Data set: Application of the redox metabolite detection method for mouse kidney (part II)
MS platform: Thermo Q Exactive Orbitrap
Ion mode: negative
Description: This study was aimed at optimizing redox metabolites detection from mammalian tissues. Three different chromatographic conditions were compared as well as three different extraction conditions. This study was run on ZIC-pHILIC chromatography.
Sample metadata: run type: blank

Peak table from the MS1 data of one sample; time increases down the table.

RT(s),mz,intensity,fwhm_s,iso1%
570,268.908,2.4e4,4,-
570,316.877,2.4e4,7,-
571,143.035,3.3e4,33,-
571,354.879,2.8e4,9,-
571,442.833,2.4e4,9,-
573,260.880,3.7e4,3,-
573,431.031,3.2e4,6,-
573,235.905,3.0e4,6,-
573,116.035,2.8e4,6,-
573,114.936,2.7e4,9,-
573,262.919,2.5e4,4,-
573,466.988,2.5e4,4,-
573,260.918,2.4e4,15,-
574,277.931,3.0e4,10,-
574,170.028,2.8e4,6,-
574,234.158,2.8e4,7,-
574,224.948,2.7e4,6,-
576,286.912,4.2e4,12,-
576,161.046,4.1e4,10,-
576,354.871,3.6e4,4,-
576,120.972,3.4e4,9,-
576,134.865,2.4e4,15,-
577,131.035,5.4e4,77,-
577,113.024,4.8e4,33,-
577,248.928,4.0e4,6,-
577,172.143,3.9e4,16,-
577,338.895,3.8e4,7,-
577,107.050,3.5e4,25,-
577,312.879,3.5e4,9,-
577,111.020,3.3e4,13,-
577,454.831,2.7e4,3,-
577,329.874,2.6e4,4,-
579,368.871,4.2e4,6,-
579,438.866,3.2e4,6,-
579,179.056,3.2e4,19,-
579,175.025,3.1e4,12,-
579,105.056,2.8e4,15,-
580,255.901,2.9e4,10,-
580,227.071,2.6e4,15,-
580,322.862,2.6e4,13,-
